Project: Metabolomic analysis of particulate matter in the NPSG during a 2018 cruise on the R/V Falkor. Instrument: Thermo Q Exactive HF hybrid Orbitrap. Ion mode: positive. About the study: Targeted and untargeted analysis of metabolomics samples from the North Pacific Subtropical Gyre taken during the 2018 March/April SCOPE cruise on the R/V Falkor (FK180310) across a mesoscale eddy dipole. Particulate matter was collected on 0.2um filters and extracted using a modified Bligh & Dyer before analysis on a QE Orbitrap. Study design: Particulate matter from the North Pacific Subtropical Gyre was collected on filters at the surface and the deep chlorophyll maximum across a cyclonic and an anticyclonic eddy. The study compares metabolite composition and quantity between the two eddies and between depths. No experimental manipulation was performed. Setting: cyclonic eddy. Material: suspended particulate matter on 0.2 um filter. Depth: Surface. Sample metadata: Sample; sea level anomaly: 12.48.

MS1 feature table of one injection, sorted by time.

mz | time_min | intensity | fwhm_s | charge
129.091 | 4.31 | 1.2e5 | 242 | -
138.475 | 4.31 | 9.5e4 | 12 | -
93.058 | 4.31 | 8.5e4 | 16 | -
195.081 | 4.31 | 7.5e4 | 49 | -
166.072 | 4.31 | 7.1e4 | 19 | -
139.086 | 4.31 | 6.8e4 | 54 | -
110.105 | 4.31 | 6.6e4 | 12 | -
223.096 | 4.31 | 6.2e4 | 21 | -
268.154 | 4.31 | 5.7e4 | 9 | -
317.160 | 4.31 | 5.6e4 | 67 | -
101.071 | 4.31 | 5.5e4 | 14 | -
233.915 | 4.32 | 2.2e5 | 90 | -
96.045 | 4.32 | 1.2e5 | 18 | -
153.102 | 4.32 | 6.4e4 | 36 | -
251.985 | 4.32 | 6.2e4 | 55 | -
274.165 | 4.34 | 1.8e5 | 183 | -
434.239 | 4.34 | 7.9e4 | 91 | -
78.035 | 4.34 | 7.3e4 | 10 | -
336.326 | 4.34 | 7.2e4 | 69 | -
432.259 | 4.34 | 6.0e4 | 27 | -
281.175 | 4.34 | 5.7e4 | 27 | -
167.090 | 4.34 | 5.7e4 | 10 | -
397.184 | 4.34 | 4.9e4 | 8 | -
119.061 | 4.36 | 8.9e4 | 15 | -
103.055 | 4.37 | 7.1e4 | 16 | -
229.155 | 4.37 | 6.1e4 | 6 | -
215.106 | 4.39 | 2.9e5 | 13 | -
126.066 | 4.39 | 1.9e5 | 69 | -
373.094 | 4.39 | 6.8e4 | 53 | -
422.275 | 4.39 | 6.6e4 | 152 | -
448.254 | 4.39 | 6.4e4 | 19 | -
273.170 | 4.39 | 6.2e4 | 168 | -
140.144 | 4.39 | 6.0e4 | 23 | -
192.009 | 4.40 | 2.9e5 | 16 | -
199.111 | 4.40 | 2.7e5 | 14 | -
171.080 | 4.40 | 1.1e5 | 16 | -
325.201 | 4.40 | 8.8e4 | 246 | -
127.112 | 4.40 | 6.4e4 | 164 | -
106.066 | 4.40 | 6.1e4 | 44 | -
278.212 | 4.40 | 5.1e4 | 12 | -
